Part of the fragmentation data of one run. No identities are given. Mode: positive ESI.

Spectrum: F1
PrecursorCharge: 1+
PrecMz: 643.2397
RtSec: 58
mzs: [161.0186, 217.0473, 237.0346, 429.1367, 467.2030, 583.2178, 643.2357]
intensities: [7, 7, 10, 100, 10, 10, 71]

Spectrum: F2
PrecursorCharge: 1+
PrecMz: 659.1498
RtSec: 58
mzs: [176.9921, 217.0469, 253.0083, 429.1366, 445.1106]
intensities: [6, 8, 47, 100, 53]

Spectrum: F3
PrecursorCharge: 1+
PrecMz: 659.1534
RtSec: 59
mzs: [176.9924, 217.0471, 253.0083, 429.1365, 445.1104]
intensities: [8, 7, 47, 100, 59]

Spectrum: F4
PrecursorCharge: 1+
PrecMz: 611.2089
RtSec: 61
mzs: [94.9301, 96.9281, 188.0708, 204.9102, 215.0158, 268.9820, 419.2007, 435.1762, 521.3242, 611.2060]
intensities: [3, 11, 3, 7, 4, 13, 4, 8, 54, 100]

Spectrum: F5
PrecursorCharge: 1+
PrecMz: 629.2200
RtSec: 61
mzs: [178.9871, 222.9406, 435.1770, 453.1863, 525.2266, 553.2211, 611.2056, 629.2173]
intensities: [7, 24, 3, 14, 12, 63, 4, 100]

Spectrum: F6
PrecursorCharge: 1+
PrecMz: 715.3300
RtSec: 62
mzs: [79.0149, 94.9303, 96.9282, 204.9107, 204.9267, 308.9382, 429.1384, 462.4323, 554.0162, 715.3289]
intensities: [4, 5, 15, 24, 4, 18, 4, 4, 4, 100]

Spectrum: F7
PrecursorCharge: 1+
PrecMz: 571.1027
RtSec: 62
mzs: [78.9563, 120.9665, 164.9561, 217.0471, 429.1367, 445.1106]
intensities: [25, 8, 27, 8, 100, 58]

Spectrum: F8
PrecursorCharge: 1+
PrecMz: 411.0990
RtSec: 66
mzs: [155.0189, 174.9914, 193.0021, 221.0507, 245.0510, 249.0459, 263.0613, 275.0613, 305.0718, 411.0972]
intensities: [13, 11, 11, 17, 16, 25, 41, 100, 18, 22]

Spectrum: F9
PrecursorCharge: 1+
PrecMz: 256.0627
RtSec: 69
mzs: [124.0395, 131.0555, 143.0190, 149.0664, 161.0296, 175.0452, 177.0546, 191.0703, 209.0808, 233.0504]
intensities: [100, 33, 33, 13, 9, 7, 6, 6, 28, 9]

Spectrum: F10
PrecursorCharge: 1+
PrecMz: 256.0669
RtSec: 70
mzs: [124.0395, 131.0555, 143.0190, 149.0663, 161.0296, 175.0452, 209.0808, 233.0506]
intensities: [100, 25, 16, 10, 5, 6, 14, 7]

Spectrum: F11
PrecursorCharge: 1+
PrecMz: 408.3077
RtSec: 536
mzs: [81.0190, 94.0268, 150.0889, 164.1049, 178.1207, 206.1520, 221.1749, 248.1617, 250.1774, 266.1736]
intensities: [72, 37, 18, 19, 19, 15, 30, 16, 100, 31]

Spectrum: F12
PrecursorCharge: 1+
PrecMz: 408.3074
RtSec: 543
mzs: [81.0191, 94.0269, 136.0733, 150.0893, 164.1044, 178.1205, 192.1361, 221.1754, 250.1771, 266.1729]
intensities: [74, 35, 10, 22, 13, 13, 13, 21, 100, 29]

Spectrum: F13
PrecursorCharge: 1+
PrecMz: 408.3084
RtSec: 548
mzs: [81.0191, 94.0268, 150.0891, 164.1046, 178.1202, 192.1359, 206.1514, 221.1750, 250.1777, 266.1726]
intensities: [100, 39, 19, 22, 20, 15, 18, 28, 99, 17]

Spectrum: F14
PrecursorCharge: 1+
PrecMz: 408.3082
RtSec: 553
mzs: [81.0191, 94.0268, 150.0890, 164.1051, 178.1201, 192.1359, 206.1520, 221.1755, 250.1775, 266.1735]
intensities: [86, 42, 15, 17, 19, 14, 15, 28, 100, 17]

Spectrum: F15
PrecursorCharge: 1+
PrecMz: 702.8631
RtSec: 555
mzs: [90.9772, 158.9642, 226.9515, 294.9391, 362.9266, 430.9135]
intensities: [47, 54, 100, 5, 19, 4]

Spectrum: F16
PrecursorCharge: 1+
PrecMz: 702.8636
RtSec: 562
mzs: [90.9771, 158.9642, 226.9515, 294.9397, 362.9251, 430.9151]
intensities: [41, 54, 100, 5, 19, 4]

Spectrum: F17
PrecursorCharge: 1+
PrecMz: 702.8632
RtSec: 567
mzs: [90.9771, 158.9640, 226.9514, 362.9257, 430.9129]
intensities: [40, 50, 100, 16, 4]

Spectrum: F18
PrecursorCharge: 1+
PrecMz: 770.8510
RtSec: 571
mzs: [90.9771, 158.9640, 226.9514, 362.9268, 430.9134]
intensities: [36, 45, 100, 14, 7]

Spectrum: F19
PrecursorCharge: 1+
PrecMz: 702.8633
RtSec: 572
mzs: [90.9771, 158.9640, 226.9514, 294.9395, 362.9261]
intensities: [40, 48, 100, 4, 19]

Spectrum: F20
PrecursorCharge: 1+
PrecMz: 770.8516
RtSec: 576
mzs: [90.9772, 158.9641, 226.9514, 362.9260, 430.9129]
intensities: [35, 46, 100, 16, 11]

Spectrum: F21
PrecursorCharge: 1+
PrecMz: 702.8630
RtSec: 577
mzs: [90.9772, 158.9641, 226.9515, 362.9262]
intensities: [41, 48, 100, 16]

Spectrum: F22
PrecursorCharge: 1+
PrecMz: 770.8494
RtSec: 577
mzs: [90.9772, 158.9641, 226.9515, 362.9261, 430.9126]
intensities: [36, 46, 100, 18, 9]

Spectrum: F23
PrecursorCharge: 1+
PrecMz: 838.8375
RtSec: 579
mzs: [90.9771, 158.9641, 226.9513, 362.9256, 430.9145]
intensities: [33, 46, 100, 23, 14]

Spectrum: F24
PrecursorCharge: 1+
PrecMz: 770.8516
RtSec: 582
mzs: [90.9772, 158.9641, 226.9514, 362.9254, 430.9142]
intensities: [40, 52, 100, 17, 8]

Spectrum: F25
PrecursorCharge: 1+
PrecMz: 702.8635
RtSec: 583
mzs: [90.9772, 158.9642, 226.9514, 294.9385, 362.9263, 430.9140]
intensities: [38, 52, 100, 5, 16, 4]

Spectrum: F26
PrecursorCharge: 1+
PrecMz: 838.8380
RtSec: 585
mzs: [90.9771, 158.9641, 226.9515, 294.9400, 362.9261, 430.9140]
intensities: [28, 47, 100, 4, 22, 14]

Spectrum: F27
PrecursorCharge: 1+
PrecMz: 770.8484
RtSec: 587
mzs: [90.9772, 158.9642, 226.9514, 362.9259, 430.9151]
intensities: [37, 48, 100, 17, 10]

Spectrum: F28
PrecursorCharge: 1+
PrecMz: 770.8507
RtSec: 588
mzs: [90.9771, 158.9641, 226.9514, 362.9262, 430.9146]
intensities: [37, 48, 100, 19, 7]

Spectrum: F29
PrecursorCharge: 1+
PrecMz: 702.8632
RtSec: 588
mzs: [90.9771, 158.9641, 226.9514, 294.9397, 362.9258]
intensities: [40, 55, 100, 4, 19]

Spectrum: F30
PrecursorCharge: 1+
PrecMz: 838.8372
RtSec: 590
mzs: [90.9771, 158.9641, 226.9514, 294.9387, 362.9260, 430.9138]
intensities: [32, 49, 100, 5, 21, 13]

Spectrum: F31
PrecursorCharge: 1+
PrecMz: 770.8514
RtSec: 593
mzs: [90.9772, 158.9641, 226.9514, 362.9259, 430.9122]
intensities: [38, 49, 100, 17, 9]

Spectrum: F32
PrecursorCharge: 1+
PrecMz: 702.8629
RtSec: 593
mzs: [90.9772, 158.9641, 226.9515, 362.9265, 430.9127]
intensities: [40, 56, 100, 18, 5]

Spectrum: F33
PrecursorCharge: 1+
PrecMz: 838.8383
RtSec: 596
mzs: [90.9772, 158.9641, 226.9515, 362.9262, 430.9137]
intensities: [29, 49, 100, 21, 17]

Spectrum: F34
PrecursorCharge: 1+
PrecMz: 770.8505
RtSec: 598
mzs: [90.9772, 158.9641, 226.9515, 362.9261, 430.9135]
intensities: [37, 49, 100, 16, 10]

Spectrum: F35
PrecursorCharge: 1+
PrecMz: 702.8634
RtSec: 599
mzs: [90.9772, 158.9641, 226.9515, 362.9261]
intensities: [42, 55, 100, 18]

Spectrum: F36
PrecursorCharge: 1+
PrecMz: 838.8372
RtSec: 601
mzs: [90.9772, 158.9641, 226.9515, 362.9267, 430.9131]
intensities: [31, 52, 100, 23, 14]

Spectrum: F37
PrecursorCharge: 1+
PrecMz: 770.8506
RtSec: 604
mzs: [90.9771, 158.9641, 226.9514, 362.9263, 430.9129]
intensities: [37, 46, 100, 19, 8]

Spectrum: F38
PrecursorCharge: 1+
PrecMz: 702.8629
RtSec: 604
mzs: [90.9772, 158.9641, 226.9514, 362.9261, 430.9136]
intensities: [41, 53, 100, 15, 4]

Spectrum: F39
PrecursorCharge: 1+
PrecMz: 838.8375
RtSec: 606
mzs: [90.9771, 158.9641, 226.9514, 294.9397, 362.9261, 430.9144]
intensities: [31, 47, 100, 4, 16, 14]

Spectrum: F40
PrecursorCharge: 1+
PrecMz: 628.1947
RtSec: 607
mzs: [91.0578, 167.0561, 223.0634, 225.0427, 281.0511, 285.0096, 299.0620, 355.0697, 359.0292, 371.1002]
intensities: [41, 12, 49, 32, 12, 65, 47, 100, 26, 28]

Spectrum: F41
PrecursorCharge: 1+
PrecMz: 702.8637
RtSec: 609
mzs: [90.9772, 158.9641, 226.9515, 294.9385, 362.9260]
intensities: [45, 55, 100, 4, 17]

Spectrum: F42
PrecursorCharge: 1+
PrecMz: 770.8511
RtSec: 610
mzs: [90.9772, 158.9641, 226.9515, 294.9399, 362.9264, 430.9147]
intensities: [40, 50, 100, 4, 17, 7]

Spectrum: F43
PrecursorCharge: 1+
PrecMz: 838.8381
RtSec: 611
mzs: [90.9772, 158.9641, 226.9515, 362.9261, 430.9131]
intensities: [29, 41, 100, 19, 14]

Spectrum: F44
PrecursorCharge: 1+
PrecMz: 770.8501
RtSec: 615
mzs: [90.9771, 158.9641, 226.9514, 362.9259, 430.9131]
intensities: [38, 53, 100, 21, 9]

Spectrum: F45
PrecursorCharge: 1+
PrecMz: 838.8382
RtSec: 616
mzs: [90.9772, 158.9641, 226.9515, 294.9385, 362.9257, 430.9143]
intensities: [34, 47, 100, 5, 21, 12]

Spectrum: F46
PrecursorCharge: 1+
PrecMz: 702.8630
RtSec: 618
mzs: [90.9772, 158.9641, 226.9515, 362.9262]
intensities: [40, 52, 100, 16]

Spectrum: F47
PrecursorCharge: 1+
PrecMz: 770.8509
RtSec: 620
mzs: [90.9772, 158.9641, 226.9514, 362.9263, 430.9131]
intensities: [37, 51, 100, 20, 9]

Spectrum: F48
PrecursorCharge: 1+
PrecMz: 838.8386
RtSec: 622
mzs: [90.9772, 158.9641, 226.9514, 294.9400, 362.9262, 430.9139]
intensities: [33, 51, 100, 5, 22, 16]

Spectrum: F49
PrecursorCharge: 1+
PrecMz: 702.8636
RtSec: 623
mzs: [90.9772, 158.9641, 226.9514, 362.9262]
intensities: [42, 51, 100, 16]

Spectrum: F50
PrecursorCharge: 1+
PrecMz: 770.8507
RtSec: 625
mzs: [90.9771, 158.9640, 226.9514, 362.9258, 430.9144]
intensities: [34, 51, 100, 18, 9]

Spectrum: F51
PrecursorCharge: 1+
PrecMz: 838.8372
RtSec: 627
mzs: [90.9772, 158.9641, 226.9514, 362.9260, 430.9141]
intensities: [30, 43, 100, 22, 16]

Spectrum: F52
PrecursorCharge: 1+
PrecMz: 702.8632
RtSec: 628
mzs: [90.9772, 158.9641, 226.9515, 362.9261]
intensities: [39, 52, 100, 16]

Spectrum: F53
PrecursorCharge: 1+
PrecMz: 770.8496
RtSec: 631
mzs: [90.9772, 158.9641, 226.9514, 362.9267, 430.9120]
intensities: [36, 50, 100, 14, 8]

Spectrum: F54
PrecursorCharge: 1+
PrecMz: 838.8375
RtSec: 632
mzs: [90.9772, 158.9641, 226.9514, 362.9261, 430.9138]
intensities: [36, 48, 100, 22, 15]

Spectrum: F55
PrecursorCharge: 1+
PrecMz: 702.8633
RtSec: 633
mzs: [90.9772, 158.9641, 226.9514, 294.9390, 362.9259, 430.9131]
intensities: [41, 50, 100, 5, 16, 4]

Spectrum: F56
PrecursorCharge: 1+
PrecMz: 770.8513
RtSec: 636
mzs: [90.9772, 158.9640, 226.9514, 362.9258, 430.9134]
intensities: [36, 46, 100, 20, 9]

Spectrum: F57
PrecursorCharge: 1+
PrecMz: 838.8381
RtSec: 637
mzs: [90.9772, 158.9641, 226.9514, 294.9386, 362.9256, 430.9136]
intensities: [36, 52, 100, 4, 18, 17]

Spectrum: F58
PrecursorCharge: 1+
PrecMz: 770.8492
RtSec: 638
mzs: [90.9772, 158.9641, 226.9514, 294.9393, 362.9259, 430.9136]
intensities: [37, 51, 100, 4, 15, 7]

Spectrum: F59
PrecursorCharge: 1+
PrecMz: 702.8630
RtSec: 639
mzs: [90.9772, 158.9641, 226.9516, 294.9383, 362.9266, 430.9137]
intensities: [40, 50, 100, 5, 15, 4]

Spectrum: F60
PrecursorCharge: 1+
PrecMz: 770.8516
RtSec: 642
mzs: [90.9772, 158.9640, 226.9514, 362.9266, 430.9146]
intensities: [37, 47, 100, 17, 10]

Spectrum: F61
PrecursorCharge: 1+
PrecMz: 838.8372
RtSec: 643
mzs: [90.9772, 158.9641, 226.9514, 294.9390, 362.9259, 430.9131]
intensities: [32, 45, 100, 5, 19, 12]

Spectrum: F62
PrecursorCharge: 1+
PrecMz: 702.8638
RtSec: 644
mzs: [90.9772, 158.9641, 226.9514, 362.9257]
intensities: [39, 53, 100, 18]

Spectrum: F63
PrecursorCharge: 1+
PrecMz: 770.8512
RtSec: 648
mzs: [90.9772, 158.9641, 226.9515, 294.9386, 362.9267, 430.9137]
intensities: [39, 51, 100, 4, 19, 8]

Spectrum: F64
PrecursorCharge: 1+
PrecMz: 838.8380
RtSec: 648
mzs: [90.9772, 158.9641, 226.9516, 362.9262, 430.9150]
intensities: [32, 45, 100, 22, 15]

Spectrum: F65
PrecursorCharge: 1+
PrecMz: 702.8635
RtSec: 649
mzs: [90.9772, 158.9641, 226.9514, 362.9263, 430.9157]
intensities: [40, 52, 100, 14, 4]

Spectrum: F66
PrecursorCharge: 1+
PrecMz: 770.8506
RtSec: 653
mzs: [90.9771, 158.9640, 226.9515, 362.9262, 430.9123]
intensities: [37, 51, 100, 20, 9]

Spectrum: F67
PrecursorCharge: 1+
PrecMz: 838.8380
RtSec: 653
mzs: [90.9772, 158.9641, 226.9515, 294.9397, 362.9273, 430.9124]
intensities: [30, 48, 100, 5, 26, 14]

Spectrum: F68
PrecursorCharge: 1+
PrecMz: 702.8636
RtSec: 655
mzs: [90.9772, 158.9641, 226.9514, 294.9378, 362.9256, 430.9115]
intensities: [39, 55, 100, 4, 18, 4]

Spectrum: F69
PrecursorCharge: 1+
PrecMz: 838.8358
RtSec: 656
mzs: [90.9771, 158.9641, 226.9515, 294.9397, 362.9255, 430.9145]
intensities: [31, 52, 100, 5, 21, 14]

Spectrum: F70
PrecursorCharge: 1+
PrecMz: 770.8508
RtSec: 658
mzs: [90.9772, 158.9641, 226.9514, 294.9387, 362.9269, 430.9142]
intensities: [41, 50, 100, 4, 20, 13]

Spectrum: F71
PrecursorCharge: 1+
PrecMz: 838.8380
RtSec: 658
mzs: [90.9772, 158.9641, 226.9515, 362.9258, 430.9134]
intensities: [34, 54, 100, 21, 16]

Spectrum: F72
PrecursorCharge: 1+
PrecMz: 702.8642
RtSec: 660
mzs: [90.9772, 158.9642, 226.9515, 362.9264]
intensities: [39, 53, 100, 20]

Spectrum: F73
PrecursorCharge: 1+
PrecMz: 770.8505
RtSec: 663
mzs: [90.9772, 158.9640, 226.9514, 362.9269, 430.9112]
intensities: [38, 56, 100, 16, 8]

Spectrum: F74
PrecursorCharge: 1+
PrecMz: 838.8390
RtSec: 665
mzs: [90.9772, 158.9642, 226.9513, 294.9389, 362.9283, 430.9136]
intensities: [33, 52, 100, 5, 22, 17]

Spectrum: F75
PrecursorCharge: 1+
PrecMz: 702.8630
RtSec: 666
mzs: [90.9772, 158.9641, 226.9515, 294.9393, 362.9257]
intensities: [39, 52, 100, 5, 17]

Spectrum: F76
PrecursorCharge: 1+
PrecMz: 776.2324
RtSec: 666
mzs: [91.0579, 149.0450, 167.0553, 223.0637, 225.0430, 285.0096, 299.0616, 355.0698, 359.0284, 429.0889]
intensities: [45, 19, 21, 30, 27, 58, 77, 100, 46, 20]

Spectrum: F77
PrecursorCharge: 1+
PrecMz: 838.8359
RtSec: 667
mzs: [90.9772, 158.9640, 226.9514, 294.9406, 362.9259, 430.9137]
intensities: [33, 47, 100, 4, 22, 13]

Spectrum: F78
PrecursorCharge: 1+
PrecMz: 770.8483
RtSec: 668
mzs: [90.9771, 158.9641, 226.9514, 294.9385, 362.9260, 430.9144]
intensities: [39, 54, 100, 5, 20, 7]

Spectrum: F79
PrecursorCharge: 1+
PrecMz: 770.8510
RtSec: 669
mzs: [90.9772, 158.9641, 226.9516, 294.9403, 362.9270, 430.9130]
intensities: [42, 49, 100, 4, 18, 7]

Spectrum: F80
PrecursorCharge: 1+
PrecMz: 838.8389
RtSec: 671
mzs: [90.9772, 158.9642, 226.9515, 294.9384, 362.9262, 430.9138]
intensities: [31, 63, 100, 4, 24, 19]

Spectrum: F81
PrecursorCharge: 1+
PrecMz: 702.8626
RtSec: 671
mzs: [90.9772, 158.9641, 226.9514, 294.9398, 362.9258]
intensities: [45, 56, 100, 4, 15]

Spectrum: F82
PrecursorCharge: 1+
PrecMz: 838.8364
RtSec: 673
mzs: [90.9771, 158.9641, 226.9516, 362.9262, 430.9149]
intensities: [35, 51, 100, 21, 14]

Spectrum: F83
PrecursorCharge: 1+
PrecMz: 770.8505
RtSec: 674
mzs: [90.9771, 158.9640, 226.9514, 362.9261, 430.9133]
intensities: [34, 48, 100, 14, 8]

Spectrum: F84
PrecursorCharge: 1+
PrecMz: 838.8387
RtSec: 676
mzs: [90.9772, 158.9642, 226.9516, 294.9382, 362.9260, 430.9142]
intensities: [35, 48, 100, 4, 20, 15]

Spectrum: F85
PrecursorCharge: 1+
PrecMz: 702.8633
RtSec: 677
mzs: [90.9772, 158.9641, 226.9515, 294.9386, 362.9264]
intensities: [37, 52, 100, 5, 16]

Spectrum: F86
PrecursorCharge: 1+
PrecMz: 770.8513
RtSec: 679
mzs: [90.9772, 158.9641, 226.9514, 294.9389, 362.9261, 430.9137]
intensities: [40, 52, 100, 6, 16, 7]

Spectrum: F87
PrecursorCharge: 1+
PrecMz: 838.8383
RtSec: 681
mzs: [90.9771, 158.9642, 226.9515, 294.9389, 362.9262, 430.9137]
intensities: [31, 43, 100, 5, 24, 16]

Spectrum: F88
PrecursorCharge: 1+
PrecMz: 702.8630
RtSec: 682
mzs: [90.9772, 158.9641, 226.9514, 294.9388, 362.9259, 430.9142]
intensities: [43, 48, 100, 5, 18, 4]

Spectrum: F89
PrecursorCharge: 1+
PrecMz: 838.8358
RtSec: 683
mzs: [90.9772, 158.9642, 226.9514, 294.9396, 362.9262, 430.9139]
intensities: [37, 46, 100, 5, 20, 14]

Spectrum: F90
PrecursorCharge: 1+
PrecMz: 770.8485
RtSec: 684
mzs: [90.9772, 158.9641, 226.9513, 362.9263, 430.9151]
intensities: [38, 47, 100, 16, 7]

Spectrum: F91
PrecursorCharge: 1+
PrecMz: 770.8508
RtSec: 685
mzs: [90.9771, 158.9641, 226.9514, 362.9262, 430.9136]
intensities: [40, 53, 100, 17, 8]

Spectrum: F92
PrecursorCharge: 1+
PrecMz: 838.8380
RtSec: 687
mzs: [90.9772, 158.9642, 226.9514, 294.9394, 362.9265, 430.9126]
intensities: [31, 42, 100, 5, 18, 14]

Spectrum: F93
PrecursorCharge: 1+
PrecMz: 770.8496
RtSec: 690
mzs: [90.9772, 158.9641, 226.9515, 362.9263, 430.9142]
intensities: [37, 49, 100, 16, 9]

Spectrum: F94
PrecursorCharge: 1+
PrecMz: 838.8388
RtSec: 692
mzs: [90.9771, 158.9640, 226.9514, 294.9395, 362.9260, 430.9139]
intensities: [32, 43, 100, 5, 22, 14]

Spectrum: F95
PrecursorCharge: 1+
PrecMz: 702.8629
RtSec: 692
mzs: [90.9772, 158.9641, 226.9515, 294.9385, 362.9262, 430.9133]
intensities: [40, 55, 100, 5, 17, 4]

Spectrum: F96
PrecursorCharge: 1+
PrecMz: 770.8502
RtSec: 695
mzs: [90.9772, 158.9641, 226.9514, 362.9261, 430.9143]
intensities: [39, 48, 100, 18, 9]

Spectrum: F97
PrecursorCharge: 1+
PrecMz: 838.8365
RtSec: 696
mzs: [90.9772, 158.9640, 226.9514, 362.9270, 430.9135]
intensities: [34, 45, 100, 20, 16]

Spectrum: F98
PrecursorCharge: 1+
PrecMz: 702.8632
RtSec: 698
mzs: [90.9771, 158.9641, 226.9514, 294.9375, 362.9260]
intensities: [42, 52, 100, 5, 17]

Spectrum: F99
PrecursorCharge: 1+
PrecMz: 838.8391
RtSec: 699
mzs: [90.9771, 158.9641, 226.9514, 294.9387, 362.9261, 430.9137]
intensities: [30, 53, 100, 4, 24, 16]

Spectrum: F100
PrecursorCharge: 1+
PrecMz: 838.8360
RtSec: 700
mzs: [90.9771, 158.9641, 226.9514, 294.9385, 362.9259, 430.9130]
intensities: [35, 49, 100, 4, 25, 18]

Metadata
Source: Stachytarpheta cayennensis
Mass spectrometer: Q Exactive
Material: plant
Latitude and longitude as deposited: 21.63 N, 158.05 W
Extract: methanol-water (4:1)
Method: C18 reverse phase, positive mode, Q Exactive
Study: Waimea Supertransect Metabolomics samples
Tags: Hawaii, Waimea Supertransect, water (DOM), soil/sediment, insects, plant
